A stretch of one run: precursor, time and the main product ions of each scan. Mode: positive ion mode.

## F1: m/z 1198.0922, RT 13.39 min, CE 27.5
91.9540 57
610.4423 40
610.5417 999

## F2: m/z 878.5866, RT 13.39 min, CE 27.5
86.0967 357
91.9528 85
146.9823 999
243.7437 31
605.5530 268
627.5339 719
751.5274 360
810.6014 272

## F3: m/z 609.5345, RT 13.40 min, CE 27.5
91.9534 142
98.9221 53
217.0925 54
565.0942 66
609.5357 999

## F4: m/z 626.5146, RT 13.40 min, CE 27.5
77.0936 432
91.9483 956
91.9542 999
148.9537 458
182.8482 608
201.8076 500
262.2536 701
283.3170 642
399.2680 529
513.1479 537

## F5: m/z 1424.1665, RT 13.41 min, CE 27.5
146.9824 999
191.0920 284
219.8283 292
255.0770 285
331.2673 283
493.1913 338
643.7398 355
653.5487 727
777.5452 435
820.3864 322
833.0486 349

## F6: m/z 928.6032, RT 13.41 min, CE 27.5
86.0966 288
91.9536 595
146.9829 467
184.2092 151
189.0426 190
219.8501 167
310.9798 161
575.1924 182
677.5490 999

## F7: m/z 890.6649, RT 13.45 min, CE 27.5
86.0969 50
91.9474 51
91.9538 90
146.9818 32
154.9270 30
184.0740 999
556.0289 32
662.8298 35
679.6069 33
805.3130 37

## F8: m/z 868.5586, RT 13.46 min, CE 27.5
114.0987 316
146.9821 999
184.0746 494
237.9630 316
516.9583 295
627.5310 826
630.3143 314
796.2578 298
821.7267 304

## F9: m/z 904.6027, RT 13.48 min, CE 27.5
71.9888 75
86.0967 332
91.9521 292
146.9824 987
230.9062 64
303.3171 72
493.2712 87
629.9929 79
631.5741 287
653.5487 999
777.5435 469
836.6129 318

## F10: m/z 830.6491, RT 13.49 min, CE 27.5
75.9939 9
91.9523 43
123.1235 8
124.8947 9
184.0739 16
549.9968 12
652.3868 11
742.1462 12
830.6505 999

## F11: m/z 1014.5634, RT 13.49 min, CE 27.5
80.0173 213
86.0965 267
91.9482 396
91.9541 744
94.0705 225
119.1211 248
130.0048 226
146.9822 900
260.8633 275
290.1931 253
605.5505 294
627.5301 806
651.0489 297
653.9686 245
751.5250 334
810.5970 999
908.7873 295

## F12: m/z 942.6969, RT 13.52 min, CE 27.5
91.9481 611
91.9538 524
94.0108 253
195.0692 350
219.1750 817
335.9329 316
361.2749 999
364.2643 580

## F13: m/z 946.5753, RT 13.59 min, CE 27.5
66.0506 187
77.9849 186
82.0403 189
86.0968 583
91.9504 702
119.1452 221
146.9823 999
217.9715 230
518.2930 235
605.5520 324
627.5298 995
751.5242 581
810.5889 352
929.6493 239

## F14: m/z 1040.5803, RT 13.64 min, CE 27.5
80.8746 173
91.9506 999
146.9822 668
163.9287 211
180.7989 214
214.0600 174
241.0813 189
278.7765 226
437.8668 220
507.2642 200
653.5465 750
777.5366 355
836.6123 483
844.7186 217

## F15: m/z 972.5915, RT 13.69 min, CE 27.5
82.0796 135
91.9511 714
146.9825 999
147.9360 139
198.8550 120
235.2511 157
245.7796 131
631.5674 236
653.5497 994
707.2194 155
777.5359 394
836.6064 404

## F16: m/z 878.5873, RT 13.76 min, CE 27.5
67.8866 73
86.0970 291
91.9512 418
146.9823 787
184.0755 105
260.7455 92
605.5506 244
627.5336 999
751.5217 392
757.2339 100
810.5958 370

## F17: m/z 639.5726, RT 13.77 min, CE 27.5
57.0341 290
57.0705 547
67.0547 424
69.0343 270
71.0861 758
81.0703 390
85.1017 376
91.9501 999
95.0860 584
95.1044 277
123.8535 290
335.3341 524
335.9248 275
552.5958 315
567.1354 297

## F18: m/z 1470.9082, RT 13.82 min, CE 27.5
126.0553 256
138.0553 190
144.0659 203
168.0661 103
186.0766 559
204.0873 999
252.2699 58
264.2408 32
264.2693 732
272.0766 30
282.2790 97
290.0878 133
308.0996 33
366.1397 36
600.6057 58
602.6260 33
618.6226 153
780.6707 35

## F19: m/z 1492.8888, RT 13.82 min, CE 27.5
982.7220 72
1185.7996 999
1448.8610 33

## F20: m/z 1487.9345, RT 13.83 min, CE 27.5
126.0554 215
138.0553 184
144.0659 186
168.0663 54
186.0766 519
204.0872 999
252.2704 39
264.2695 598
264.2956 41
282.2800 112
290.0874 160
366.1437 48
600.6105 65
618.6193 199
780.6708 48

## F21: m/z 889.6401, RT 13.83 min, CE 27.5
86.0968 261
91.9539 215
146.9824 140
390.1922 61
503.4979 81
512.3143 67
596.5910 68
638.5001 82
638.5892 999
720.2971 71
762.5789 641
821.6456 197

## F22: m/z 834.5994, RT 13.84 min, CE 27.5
86.0966 183
91.9485 167
91.9544 150
93.9140 74
146.9821 317
184.0742 999
651.5247 139
651.5916 136

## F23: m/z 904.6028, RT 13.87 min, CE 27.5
70.9340 56
71.9704 72
86.0968 322
91.9515 342
146.9824 744
182.9161 83
408.3147 89
540.6705 74
631.5673 168
653.5483 999
777.5461 416
836.6111 244

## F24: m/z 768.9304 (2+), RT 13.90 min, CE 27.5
112.1537 49
131.7563 67
184.0740 362
279.2844 48
326.8744 57
352.0629 717
425.4962 53
463.1197 56
519.9836 58
768.9320 118
982.7217 74
1150.7771 56
1185.7997 999
1186.7969 106
1358.5669 68
1434.8643 62
1514.8439 152
1515.8373 71

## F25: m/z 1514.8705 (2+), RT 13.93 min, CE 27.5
242.7545 80
259.6664 83
352.0650 125
1039.9677 135
1185.8036 999
1293.7706 141
1417.2317 125
1496.8738 139
1514.8669 369
1944.0778 147
1958.7358 150
2130.2229 149

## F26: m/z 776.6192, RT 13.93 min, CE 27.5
86.0968 33
91.9541 33
184.0740 999

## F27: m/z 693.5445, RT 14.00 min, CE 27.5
50.9948 68
91.9513 260
93.1145 80
98.0222 75
693.5468 999

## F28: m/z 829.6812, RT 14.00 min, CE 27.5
86.0968 35
91.9517 56
184.0740 999

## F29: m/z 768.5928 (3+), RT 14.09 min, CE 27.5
184.0739 712
189.4859 132
194.2337 145
225.0145 151
264.7144 163
469.3781 168
580.0095 242
627.5743 999
709.5123 256
1185.7939 343

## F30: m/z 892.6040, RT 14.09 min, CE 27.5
86.0968 402
91.9485 437
91.9545 349
146.9824 999
184.0747 671
619.5627 325
641.5492 653
765.5431 330
824.5610 637

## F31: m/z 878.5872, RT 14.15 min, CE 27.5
72.0521 124
86.0968 269
90.8650 129
91.9477 258
91.9539 507
146.9824 999
184.0745 822
389.0919 175
605.5521 255
627.5314 503
751.5170 221

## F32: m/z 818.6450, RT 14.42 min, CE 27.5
82.0355 59
91.9475 136
91.9538 245
106.8754 64
184.0740 999
201.9026 70
357.8754 73
469.5610 70
491.8774 76
726.9078 84
818.6499 621

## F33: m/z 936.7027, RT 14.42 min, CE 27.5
91.9528 271
536.0958 155
577.5223 999
781.2752 158

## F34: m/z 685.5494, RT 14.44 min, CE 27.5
55.8395 333
59.6882 275
61.4053 337
91.9491 999
95.1536 341
158.7079 433
205.5613 338
514.3799 427
522.1873 386

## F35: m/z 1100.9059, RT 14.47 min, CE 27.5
91.9518 999
118.8464 185
277.2147 178
550.1699 229

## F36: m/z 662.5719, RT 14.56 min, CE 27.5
73.9317 210
91.9516 999
144.0334 227
160.0555 231
167.9729 202
198.7648 210
327.2465 239
648.1052 228

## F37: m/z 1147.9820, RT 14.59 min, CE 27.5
91.9473 125
91.9535 449
97.0055 63
177.1765 93
308.9871 77
334.8526 73
369.7676 85
553.4575 202
617.5146 999
635.5048 89
759.1165 77

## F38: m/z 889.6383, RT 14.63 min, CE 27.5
76.9743 73
86.0968 232
91.9482 140
91.9541 221
130.1735 88
146.9825 202
515.9469 106
537.9112 93
585.6277 97
638.5865 999
644.9252 95
762.5714 396
854.3427 116
882.2291 105

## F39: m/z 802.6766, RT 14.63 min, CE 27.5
86.0967 35
184.0740 999
185.0775 46

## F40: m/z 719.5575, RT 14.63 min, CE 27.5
54.9076 244
91.9513 999
92.9256 223
300.9014 298
527.7516 263
605.0533 278
719.5586 803

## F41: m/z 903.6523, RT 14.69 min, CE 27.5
86.0967 207
91.9499 134
91.9554 77
146.9821 143
151.1241 36
184.0731 42
252.9678 40
407.7180 44
451.5432 49
459.2025 42
652.4981 73
652.6022 999
754.8922 43
776.5970 520
835.6612 115
875.9749 41

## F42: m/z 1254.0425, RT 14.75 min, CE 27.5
91.9512 493
129.1512 65
251.9780 83
307.0742 73
311.2205 82
341.0516 78
411.3481 162
433.3290 250
439.3741 107
461.3608 121
633.5074 999
643.5291 839
950.1761 83

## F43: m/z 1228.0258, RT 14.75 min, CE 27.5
87.8656 164
91.9527 999
100.1379 167
523.4092 163
617.5113 269
633.5077 634
653.6078 228
777.5967 205

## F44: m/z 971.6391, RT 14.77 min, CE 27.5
86.0967 205
91.9533 71
146.9822 143
652.6016 999
776.5958 616
835.6736 137

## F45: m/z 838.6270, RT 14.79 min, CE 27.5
86.0967 448
87.1002 82
91.9522 73
146.9822 401
147.9848 35
148.9866 52
184.0739 251
615.6171 33
633.5802 35
652.5970 39
653.6069 312
654.6091 452
655.6130 999
778.5958 55
779.6036 430

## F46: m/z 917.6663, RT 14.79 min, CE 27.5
76.0119 50
86.0970 175
91.9483 88
91.9542 129
146.9827 117
184.0737 373
216.2138 60
273.9019 57
320.2668 57
581.4577 55
652.6035 999
724.9434 52
776.5965 539
835.6635 181

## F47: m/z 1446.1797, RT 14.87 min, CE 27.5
146.9814 47
167.8094 44
358.7661 47
421.9536 51
652.6019 999
776.5956 564
835.6646 193
963.8522 51
1020.1696 61
1300.3141 60
1323.9661 60

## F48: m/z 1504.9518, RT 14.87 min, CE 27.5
126.0555 296
127.0597 103
138.0552 211
141.9809 97
144.0657 197
186.0767 553
187.0806 182
204.0874 999
205.0909 294
264.2696 552
265.2727 329
265.9833 110
282.2808 182
290.0870 138
421.2032 133
652.6017 143
776.5923 187
986.1431 122

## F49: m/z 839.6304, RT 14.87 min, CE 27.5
74.9866 52
86.0966 400
87.1000 65
91.9524 328
146.9822 999
147.9862 93
184.0742 390
264.0686 56
318.9379 63
634.5851 157
640.0743 64
654.6078 159
655.6091 183
656.5844 280
671.2999 70
780.5906 193

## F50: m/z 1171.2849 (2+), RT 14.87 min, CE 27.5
193.0359 338
287.7321 445
318.8440 442
447.1532 461
484.3507 429
640.0237 548
652.6104 799
957.7199 540
1199.7977 705
1200.8167 999
1348.5684 670
1717.5232 597
1786.5785 620
1928.7931 622
2068.9844 675

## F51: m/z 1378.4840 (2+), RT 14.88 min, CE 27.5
295.1802 88
341.5308 79
564.8079 110
587.1602 102
652.6022 896
653.6103 174
776.5956 999
777.6012 234
835.6688 796
836.6722 266
1133.4084 128
1889.6611 138
2077.3281 137
2181.3030 141

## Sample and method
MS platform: Thermo Q Exactive Orbitrap
Run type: pooled QC
Sample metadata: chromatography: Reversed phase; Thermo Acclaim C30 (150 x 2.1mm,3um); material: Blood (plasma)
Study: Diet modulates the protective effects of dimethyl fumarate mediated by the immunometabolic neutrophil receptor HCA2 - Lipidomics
